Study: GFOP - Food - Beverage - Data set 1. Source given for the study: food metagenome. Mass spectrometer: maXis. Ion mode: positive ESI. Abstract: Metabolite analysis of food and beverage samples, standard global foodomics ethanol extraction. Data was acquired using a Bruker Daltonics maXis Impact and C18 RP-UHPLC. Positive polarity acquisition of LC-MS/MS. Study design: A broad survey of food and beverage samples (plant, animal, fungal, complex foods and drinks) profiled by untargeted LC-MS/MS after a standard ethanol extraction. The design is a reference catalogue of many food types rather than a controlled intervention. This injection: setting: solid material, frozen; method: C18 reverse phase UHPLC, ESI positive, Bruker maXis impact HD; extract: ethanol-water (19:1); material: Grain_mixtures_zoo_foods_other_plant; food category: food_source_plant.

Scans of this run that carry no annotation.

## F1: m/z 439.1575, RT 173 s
**DOMINANT (above 60% of base peak)** 439.158
**MINOR (5-25%)** 202.059	185.041

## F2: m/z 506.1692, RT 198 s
**DOMINANT (above 60% of base peak)** 223.096
**MAJOR (25-60%)** 205.086	153.018
**MINOR (5-25%)** 255.069	224.099	177.054
**TRACE (below 5%)** 344.117	225.109	223.058	154.023	139.038	127.036	97.064

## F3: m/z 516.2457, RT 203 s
**DOMINANT (above 60% of base peak)** 136.061
**MAJOR (25-60%)** 516.245
**MINOR (5-25%)** 498.238	345.169	275.131	248.113	201.056	162.076	137.063
**TRACE (below 5%)** 499.235	480.230	363.183	327.161	278.123	277.108	257.118	251.123	249.113	237.110	233.121	230.101	227.101	221.108	219.100	219.063	197.081	149.059

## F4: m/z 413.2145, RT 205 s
**DOMINANT (above 60% of base peak)** 413.213
**MAJOR (25-60%)** 411.202
**MINOR (5-25%)** 263.129	255.102	231.100	221.079	216.120	203.070	179.070	135.046	123.043	119.047	109.062	85.067

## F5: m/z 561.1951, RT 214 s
**DOMINANT (above 60% of base peak)** 561.194
**MINOR (5-25%)** 559.271	365.117	355.171	219.018	202.056	185.044	177.053	163.071
**TRACE (below 5%)** 303.092

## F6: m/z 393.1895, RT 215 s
**DOMINANT (above 60% of base peak)** 153.018
**MAJOR (25-60%)** 281.139	113.058
**MINOR (5-25%)** 357.165	291.132	287.125	273.075	263.128	259.080	245.117	231.064	219.064	191.068	189.051	179.070	149.059	147.045	137.057	133.063	109.103	95.049	85.065

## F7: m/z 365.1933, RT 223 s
**DOMINANT (above 60% of base peak)** 262.155
**MAJOR (25-60%)** 129.101
**MINOR (5-25%)** 280.164	263.139	249.124	221.129	190.087	164.071	155.082
**TRACE (below 5%)** 264.160	264.131	248.140	232.107	191.089	136.061	130.105	70.066

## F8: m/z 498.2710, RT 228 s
**DOMINANT (above 60% of base peak)** 174.112
**MAJOR (25-60%)** 241.086	198.112	156.102
**MINOR (5-25%)** 498.272	480.256	359.187	275.128	257.119	201.052	199.115	180.101	175.113	157.104	152.106	138.091	137.060
**TRACE (below 5%)** 481.264	462.247	291.123	281.119	263.130	242.091	233.116	219.066	209.082	191.075	187.150	179.069	177.055	165.056	149.058	144.105	123.043	112.076	104.070

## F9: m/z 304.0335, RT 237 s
**DOMINANT (above 60% of base peak)** 257.046	229.046	153.018	137.059	136.062
**MAJOR (25-60%)** 201.051	165.018	137.023	95.085

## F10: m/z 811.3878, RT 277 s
**DOMINANT (above 60% of base peak)** 417.188	399.178
**MINOR (5-25%)** 418.192	400.181	381.167	373.198	355.188	315.120
**TRACE (below 5%)** 419.193	401.190	374.202	356.192	333.130	331.115	317.135	313.105	303.120	299.125	287.125	273.109

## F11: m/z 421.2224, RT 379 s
**DOMINANT (above 60% of base peak)** 135.116
**MAJOR (25-60%)** 223.060	205.048
**MINOR (5-25%)** 328.129	285.077	265.104	259.132	247.093	231.067	221.081	213.078	203.107	203.071	181.015	165.017	135.082	107.084	105.071
**TRACE (below 5%)** 315.159	309.128	275.114	273.108	261.112	207.066	149.092	137.133	93.068

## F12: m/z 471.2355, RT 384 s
**DOMINANT (above 60% of base peak)** 471.236
**MAJOR (25-60%)** 469.256
**MINOR (5-25%)** 332.124	331.115	184.073	104.108
**TRACE (below 5%)** 468.314	453.234	427.253	415.172	403.181	401.194	400.139	395.227	387.139	385.163	383.179	359.183	345.124	343.186	341.173	335.253	333.128	327.114	315.115	303.121	279.117	258.111	189.055	124.997	107.086
